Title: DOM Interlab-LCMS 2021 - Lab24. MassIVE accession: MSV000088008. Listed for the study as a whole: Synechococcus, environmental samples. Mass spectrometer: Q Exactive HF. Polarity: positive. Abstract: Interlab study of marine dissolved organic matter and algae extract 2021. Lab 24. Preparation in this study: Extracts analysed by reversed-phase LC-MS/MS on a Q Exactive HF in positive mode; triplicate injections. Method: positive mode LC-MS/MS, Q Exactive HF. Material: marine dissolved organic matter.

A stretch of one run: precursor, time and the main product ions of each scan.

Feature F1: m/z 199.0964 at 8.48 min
# Big peaks
69.0700,99.0441,111.1169,135.0805,163.0754,170.0602,181.0860
# Mid-size peaks
71.0492,83.0856,93.0700,95.0492,97.0650,97.1012,107.0855,111.0805,121.0649,123.0805,125.0961,139.0755,141.0546,153.0911,163.1482

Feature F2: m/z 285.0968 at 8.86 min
# Big peaks
117.0546,118.0580,165.0549,175.0756,193.0861,207.0659,221.0811,239.0920,249.0762,267.0865,268.1474,268.9787,285.0954
# Mid-size peaks
147.0806,149.0962,151.0754,163.0752,177.0915,179.0705,203.0706,225.0759,268.1180

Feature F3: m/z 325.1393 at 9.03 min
# Big peaks
261.1112,293.1140,307.1302,308.1130,325.1424
# Mid-size peaks
173.0967,189.0916,191.0704,201.0914,205.0861,215.1070,219.1016,233.0810,261.0760,262.1077,275.1390,279.0858,279.1199,280.1176,289.1058,307.0782,307.1161

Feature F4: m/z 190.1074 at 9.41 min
# Big peaks
123.0441,127.0755,155.0704,159.0653,173.0810
# Mid-size peaks
85.0649,95.0491,113.0597,141.0547,172.0871

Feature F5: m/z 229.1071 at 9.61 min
# Big peaks
95.0856,105.0700,111.0442,123.0805,133.0648,141.0912,151.0755,165.0911,169.0860,183.1018,193.0861,211.0967,229.1054
# Mid-size peaks
57.0702,83.0856,89.0598,107.0855,109.0649,147.0806,175.0756,179.0703,183.1380

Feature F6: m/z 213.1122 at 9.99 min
# Big peaks
91.0543,95.0492,99.0442,135.0806,149.0963,153.0911,177.0912,195.1018,213.1120
# Mid-size peaks
71.0493,97.0650,107.0856,109.0649,119.0605,131.0857,139.0755,153.0547,167.0705,167.1069,181.0497,181.0861,196.0957

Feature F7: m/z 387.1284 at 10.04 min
# Big peaks
86.0964,156.0655,173.0961,177.0912,179.0704,189.0913,201.0910,217.0859,233.1171,235.0971,247.0963,259.0970,263.0921,273.0762,277.1071,291.0863,305.1021,309.0967,323.1117,337.0923,351.1080,369.1171

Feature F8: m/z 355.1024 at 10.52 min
# Big peaks
91.0574,189.0912,203.1070,217.0862,231.1019,245.0809,245.1172,259.0961,263.0912,273.1120,277.1050,285.0096,291.0858,291.1219,301.1077,309.0960,309.1339,319.0824,319.1174,337.0902,337.1254,355.1008

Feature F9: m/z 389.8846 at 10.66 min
# Big peaks
245.9538,372.8582
# Mid-size peaks
389.8847

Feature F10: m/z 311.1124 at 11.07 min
# Big peaks
159.0807,161.0962,163.0755,175.1118,177.0911,187.0755,191.1065,201.0913,203.1070,205.0863,219.0658,219.1019,233.0813,247.0967,247.1333,251.0915,265.1069,275.0912,275.1268,293.1023,293.1388,311.1089

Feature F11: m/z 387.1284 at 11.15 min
# Big peaks
86.0965,123.0803,179.0703,201.0909,217.0860,219.1016,235.0966,245.0813,263.0919,277.1068,281.1021,291.0865,305.1018,305.1383,309.0964,319.0804,323.1111,333.0966,337.0914,351.1079,351.1426,369.1165

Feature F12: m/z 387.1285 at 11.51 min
# Big peaks
86.0966,117.0546,163.0753,177.0911,189.0910,203.0702,217.0862,219.1019,245.0806,259.0965,263.0924,277.1070,291.0875,291.1227,305.1022,305.1380,309.0969,323.1125,337.0927,351.1068,351.1434,369.1165

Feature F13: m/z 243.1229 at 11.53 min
# Big peaks
99.0442,107.0856,109.0650,119.0857,121.1013,123.0806,137.0963,147.0806,149.0963,151.0756,165.0548,165.0912,179.1069,183.0654,183.1017,193.0859,197.1174,207.1017,211.0608,225.0761,225.1123,243.1232

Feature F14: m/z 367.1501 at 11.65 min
# Big peaks
173.0963,187.0755,201.0913,215.1069,229.0862,229.1224,243.1020,257.1173,261.1113,271.0962,275.1277,285.1122,289.1057,303.1225,321.0970,321.1312,322.1410,331.1170,335.1232,349.0910,349.1291,367.1550

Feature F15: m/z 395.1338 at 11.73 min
# Big peaks
201.0913,227.1070,229.1226,243.1015,257.1176,271.0963,285.1129,287.1273,289.1055,299.0898,303.1220,313.1061,313.1435,317.1004,331.1168,331.1527,349.1270,359.1109,359.1475,377.1250,377.1606,395.1374

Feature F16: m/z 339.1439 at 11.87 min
# Big peaks
173.0963,189.0913,191.1068,201.0912,203.1068,215.1068,219.1020,229.1228,233.0813,233.1177,247.0962,257.1172,261.1121,275.0905,275.1278,293.1015,293.1375,303.1226,307.1316,321.0947,321.1339,339.1416

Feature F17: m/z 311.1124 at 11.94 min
# Big peaks
104.0529,163.0753,177.0912,180.1019,187.0757,189.0911,191.1067,201.0913,205.0862,205.1225,219.1019,233.0812,233.1174,247.0966,247.1326,251.0916,265.1076,275.0913,275.1277,293.1015,293.1367,311.1119

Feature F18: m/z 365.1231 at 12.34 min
# Big peaks
164.0706,213.0914,215.1069,227.1068,229.1222,231.1019,241.1228,255.1012,259.0949,259.1328,273.1120,283.1333,287.1270,301.1060,301.1433,319.1163,319.1518,329.1020,329.1374,333.1470,347.1131,347.1493

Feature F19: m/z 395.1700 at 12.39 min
# Big peaks
215.1071,243.1021,257.1174,271.0959,271.1329,285.1125,289.1065,299.1283,303.1213,313.1047,313.1427,317.1020,331.1151,331.1512,335.1110,345.1437,349.1275,359.1126,359.1487,363.1580,377.1228,377.1611

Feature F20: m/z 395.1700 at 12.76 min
# Big peaks
243.1021,257.1167,271.0968,271.1329,285.1122,289.1064,299.0917,299.1275,303.1220,313.1434,317.1015,317.1370,331.1177,331.1533,335.1112,349.1282,349.1641,359.1121,359.1484,377.1231,377.1595,395.1739

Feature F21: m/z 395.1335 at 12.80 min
# Big peaks
215.1069,243.1016,257.1173,271.0961,271.1328,285.1117,289.1063,299.1279,303.1217,313.1433,317.1002,317.1360,331.1176,331.1532,335.1106,349.1270,349.1635,359.1118,359.1484,377.1236,377.1598,395.1368

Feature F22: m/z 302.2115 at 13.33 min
# Big peaks
302.2116
# Mid-size peaks
146.0966,266.1073
# Small peaks
179.1063,182.0492,189.0906,194.0494,207.1013,215.1664,221.1168,225.1118,226.1582,235.0961,239.1281,248.0968,249.1120,253.1073,267.1233,270.1854,284.2581,285.1342,287.0506

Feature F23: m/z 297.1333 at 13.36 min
# Big peaks
145.1013,149.0963,159.0806,163.0754,173.0961,177.0911,191.0704,191.1067,201.0910,205.0862,205.1224,219.1017,233.1174,237.0746,237.1121,247.0967,251.1283,261.1124,265.1065,279.0886,279.1226,297.1315

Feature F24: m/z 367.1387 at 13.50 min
# Big peaks
199.1120,201.0911,215.1070,229.1226,243.1020,247.0970,257.1176,261.1125,271.0969,275.1276,289.1068,289.1433,303.1227,303.1590,307.1165,321.1329,331.1182,331.1539,335.1104,349.1277,349.1635,367.1356

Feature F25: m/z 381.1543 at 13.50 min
# Big peaks
171.1167,215.1068,229.1223,243.1017,257.1175,261.1128,271.1329,275.1274,285.1123,289.1065,289.1439,299.1277,303.1224,317.1384,321.1305,331.1174,335.1482,345.1336,345.1694,363.1059,363.1434,381.1515

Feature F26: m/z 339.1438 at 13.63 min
# Big peaks
173.0962,191.1067,201.0912,205.0861,215.1070,219.1018,233.0814,233.1177,243.1018,247.0966,247.1329,261.1124,275.1278,279.1229,289.1067,293.1381,303.1232,303.1591,307.1165,321.1332,321.1682,339.1414

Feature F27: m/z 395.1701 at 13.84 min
# Big peaks
215.1068,229.1228,257.1177,271.0973,271.1336,289.1072,289.1435,299.1280,303.1228,313.1436,317.1027,317.1382,331.1178,331.1539,335.1119,345.1324,349.1275,349.1647,359.1489,377.1214,377.1591,395.1674

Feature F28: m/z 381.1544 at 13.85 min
# Big peaks
215.1069,229.1226,243.1019,257.1175,261.1130,271.1331,275.1280,285.1120,289.1072,289.1435,299.1280,303.1225,317.1382,321.1332,331.1180,335.1484,345.1339,345.1699,349.1252,363.1435,363.1800,381.1521

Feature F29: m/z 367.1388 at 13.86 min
# Big peaks
201.0911,215.1067,229.1228,243.1015,247.0975,261.1128,271.1331,275.1282,289.1072,289.1436,303.1223,303.1593,307.1181,317.1025,321.1331,321.1684,331.1179,331.1536,335.1103,349.1279,349.1640,367.1359

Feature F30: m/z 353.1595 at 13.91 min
# Big peaks
187.1118,201.0912,215.1069,229.0861,229.1227,247.0971,247.1334,257.1176,261.1125,271.1330,275.0916,275.1281,289.1068,289.1435,293.1377,303.1223,307.1181,307.1533,317.1382,335.1124,335.1485,353.1571

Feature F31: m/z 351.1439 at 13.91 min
# Big peaks
199.1121,203.1071,213.0910,217.1226,227.1070,231.1022,245.1177,259.1330,273.1117,287.1280,287.1646,291.1214,305.1382,315.1236,315.1592,333.1328,333.1689,351.1416
# Mid-size peaks
241.1224,255.1017,259.0964,319.1136

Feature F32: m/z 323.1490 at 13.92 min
# Big peaks
189.0911,203.1067,217.0863,217.1225,231.1018,231.1384,245.1178,259.1332,263.0917,263.1279,277.1074,277.1437,287.1282,305.1021,305.1381,305.1741,323.1469
# Mid-size peaks
173.0964,199.1117,249.1128,273.1121,291.1202

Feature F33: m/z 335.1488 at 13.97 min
# Big peaks
119.0857,177.0911,215.1070,229.1225,243.1381,245.1539,257.1171,271.1332,275.1276,289.1436,299.1279,317.1383,317.1732,335.1467
# Mid-size peaks
183.1168,187.1120,201.0911,229.0865,247.1332,257.0811,275.0905,289.1071

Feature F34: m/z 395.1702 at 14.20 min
# Big peaks
215.1070,229.1225,243.1015,257.1174,271.1330,285.1487,289.1434,299.1278,303.1227,303.1585,313.1434,317.1383,331.1540,335.1483,345.1332,349.1276,349.1642,359.1496,363.1422,377.1230,377.1594,395.1661

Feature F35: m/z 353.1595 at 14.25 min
# Big peaks
173.0962,191.1069,201.0911,215.1070,229.1227,233.1176,247.0970,247.1330,257.1175,261.1122,271.1332,275.0917,275.1282,289.1435,293.1024,293.1384,303.1226,307.1537,317.1384,321.1312,335.1483,353.1572

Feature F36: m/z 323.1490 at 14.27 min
# Big peaks
171.1172,189.0914,199.1123,203.1068,217.0862,217.1225,231.1016,231.1381,235.1335,245.1175,259.1333,263.0922,263.1279,273.1119,277.1072,277.1434,287.1282,287.1647,291.1213,305.1383,305.1741,323.1471

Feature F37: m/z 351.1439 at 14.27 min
# Big peaks
171.1170,203.1067,213.0911,217.1225,227.1069,231.1017,241.1226,245.1175,259.1333,273.1119,273.1484,287.1280,287.1645,291.1217,305.1384,305.1741,315.1234,315.1588,319.1149,333.1335,333.1692,351.1414

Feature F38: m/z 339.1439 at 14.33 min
# Big peaks
173.0962,177.0912,191.1067,201.0912,205.0863,205.1229,215.1070,219.1019,233.1175,243.1021,247.0970,261.1125,275.1279,279.1226,289.1071,293.1385,303.1233,303.1591,307.1158,321.1328,321.1686,339.1407

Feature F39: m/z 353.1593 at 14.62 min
# Big peaks
187.1117,205.1221,215.1070,229.1224,233.1174,243.1016,247.0968,247.1329,257.1170,261.1124,261.1488,275.0916,275.1279,289.1071,289.1434,293.1375,303.1225,307.1535,317.1387,321.1323,335.1486,353.1571

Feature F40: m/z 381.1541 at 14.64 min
# Big peaks
201.0911,215.1068,243.1018,243.1383,257.1177,261.1124,275.1278,285.1125,289.1066,289.1437,301.0708,303.1226,317.1385,317.1744,321.1328,331.1176,335.1482,345.1699,349.1273,363.1434,363.1795,381.1516

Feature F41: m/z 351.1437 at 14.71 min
# Big peaks
185.0963,227.1068,231.1019,231.1378,245.1174,259.1331,273.1125,273.1483,287.1273,287.1646,291.1223,305.1384,305.1745,315.1592,319.1167,333.1333,333.1693,351.1419
# Mid-size peaks
189.0911,203.1068,217.1228,301.1069

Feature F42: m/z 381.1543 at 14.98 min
# Big peaks
229.1226,243.1017,257.1175,261.1122,275.1278,285.1124,289.1070,289.1433,303.1227,303.1588,317.1388,317.1748,321.1328,331.1179,331.1539,335.1488,345.1335,345.1697,349.1274,363.1429,363.1803,381.1520

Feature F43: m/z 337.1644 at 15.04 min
# Big peaks
189.0912,199.1119,203.1070,217.0863,217.1225,231.1017,231.1384,245.1178,245.1538,259.0970,259.1334,273.1487,277.1075,277.1434,291.1223,291.1592,301.1433,305.1378,319.1185,319.1541,319.2086,337.1629

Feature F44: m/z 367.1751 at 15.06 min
# Big peaks
201.0910,215.1069,229.1225,243.1378,247.1327,257.1174,261.1127,271.1329,275.1274,289.1071,289.1436,303.1590,307.1175,307.1529,317.1383,321.1686,331.1541,335.1125,335.1487,349.1279,349.1644,367.1732

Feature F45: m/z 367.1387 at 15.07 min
# Big peaks
215.1070,229.1225,243.1017,243.1383,257.1171,261.1124,271.1328,275.1277,289.1068,289.1435,303.1222,303.1592,307.1172,307.1530,317.1381,321.1691,331.1534,335.1125,335.1487,349.1272,349.1643,367.1344

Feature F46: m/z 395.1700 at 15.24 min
# Big peaks
173.0963,215.1069,229.1225,239.1066,243.1383,257.1172,271.1331,275.1279,285.1124,289.1435,299.1283,303.1229,303.1592,317.1387,331.1542,335.1481,345.1333,349.1641,359.1487,363.1431,377.1596,395.1672

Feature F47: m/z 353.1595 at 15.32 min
# Big peaks
173.0962,191.1070,201.0910,215.1070,219.1023,229.1227,233.1175,243.1020,247.1332,257.1174,261.1129,275.1283,289.1433,293.1020,293.1382,303.1228,307.1535,317.1391,321.1322,335.1488,335.1849,353.1568

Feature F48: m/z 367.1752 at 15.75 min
# Big peaks
215.1071,219.1015,229.1226,233.1174,243.1381,247.1331,257.1173,261.1126,261.1489,271.1334,275.1285,289.1073,289.1436,303.1592,307.1166,307.1535,317.1390,321.1691,335.1129,335.1486,349.1643,367.1722

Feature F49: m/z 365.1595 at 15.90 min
# Big peaks
199.1117,217.1225,227.1070,241.1222,245.1175,259.1335,269.1174,273.1122,287.1278,287.1643,291.1222,301.1432,301.1801,305.1383,315.1230,315.1587,319.1541,329.1743,333.1331,347.1492,347.1852,365.1575

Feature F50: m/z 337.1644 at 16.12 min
# Big peaks
171.1169,199.1119,203.1067,213.1277,217.0863,217.1226,231.1019,231.1384,241.1222,245.1174,245.1537,259.1333,273.1485,277.1071,277.1439,287.1282,291.1591,301.1435,305.1381,319.1539,319.1888,337.1623

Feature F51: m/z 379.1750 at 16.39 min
# Big peaks
199.1119,213.1273,227.1066,231.1379,241.1222,245.1172,255.1388,259.1331,273.1487,283.1333,287.1281,301.1434,305.1377,315.1588,319.1534,329.1393,329.1744,333.1696,347.1499,361.1647,361.2001,379.1732

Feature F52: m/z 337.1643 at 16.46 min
# Big peaks
235.1331,319.1541,337.1626
# Mid-size peaks
151.0754,171.1167,189.1277,203.1065,217.0861,217.1224,231.1380,241.1225,245.1178,245.1542,259.1332,273.1486,277.1078,277.1434,287.1283,291.1588,301.1436,305.1383,319.1899

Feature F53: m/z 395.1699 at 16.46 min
# Big peaks
73.0648,145.0859,215.1065,229.1223,257.1176,271.1323,275.1280,285.1489,289.1438,299.1276,299.1641,303.1231,303.1585,317.1382,331.1541,335.1476,345.1693,349.1639,363.1430,377.1599,377.1924,395.1672

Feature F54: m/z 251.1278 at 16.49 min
# Big peaks
191.1068,251.1261
# Mid-size peaks
145.1015,173.0963,191.0706,205.1225,219.1018,233.1175,233.1540
# Small peaks
59.0494,98.9842,121.1012,135.0806,147.1170,149.0963,159.1169,163.1118,177.0909,187.1121,191.1432,215.1068,219.0659

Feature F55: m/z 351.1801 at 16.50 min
# Big peaks
203.1068,213.1274,217.1224,227.1068,227.1429,231.1019,231.1378,245.1172,245.1540,259.1328,273.1489,277.1440,287.1642,291.1225,291.1584,301.1434,305.1743,315.1597,319.1537,333.1338,333.1692,351.1780

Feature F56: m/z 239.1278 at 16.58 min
# Big peaks
105.0336,163.0755,179.1068,239.1265
# Mid-size peaks
59.0494,105.0699,109.1013,119.0856,121.1013,123.0805,133.1013,137.0962,161.0962,165.0912,175.1483,179.0703,189.0910,193.1224,193.1586,207.1017,221.1176,221.1537

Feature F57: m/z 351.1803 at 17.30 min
# Big peaks
213.1276,216.0520,259.1339,273.1489,291.1588,301.1437,305.1746,319.1543,333.1701,333.2047,351.1782
# Mid-size peaks
121.1013,145.1014,171.1169,217.1220,231.1016,245.1173,245.1534,255.1382,273.1127,287.1644,291.1230

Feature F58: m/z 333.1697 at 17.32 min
# Big peaks
157.1012,255.1382,259.1334,273.1488,287.1648,301.1444,315.1597,315.1953,333.1677
# Mid-size peaks
171.1172,185.1329,213.0912,213.1277,227.1074,241.1227,241.1588,245.1534,255.1752,269.1538,273.1124,273.1855,283.1333

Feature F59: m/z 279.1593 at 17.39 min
# Big peaks
149.0235,279.1574
# Mid-size peaks
57.0702,163.0754,201.1275,205.0862,219.1022,219.1382,229.1226,233.1538,247.1330,261.1487
# Small peaks
159.1169,173.1326,191.1070,247.0966

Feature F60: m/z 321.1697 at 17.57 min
# Big peaks
171.1381,321.1679
# Mid-size peaks
121.1013,145.1013,173.1326,177.0548,187.1116,201.0914,201.1271,215.1069,229.1229,243.1382,257.1545,261.1124,261.1489,271.1328,275.1643,285.1494,289.1074,289.1436,303.1598,303.1956

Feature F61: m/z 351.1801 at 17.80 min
# Big peaks
231.1380,255.1387,259.1332,273.1487,301.1435,319.1553,333.1700,333.2052,351.1783
# Mid-size peaks
161.0965,171.1172,185.1329,199.1119,203.1070,217.1230,241.1224,245.1538,277.1439,287.1651,291.1597,305.1749,315.1593

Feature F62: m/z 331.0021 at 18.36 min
# Big peaks
98.9843
# Mid-size peaks
174.9924,176.9893,252.9971
# Small peaks
116.9949

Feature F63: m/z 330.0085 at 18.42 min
# Big peaks
98.9843
# Mid-size peaks
116.9947,174.9922,175.9956,176.9893,263.1646,281.1747
# Small peaks
235.1699,245.1533,254.0008
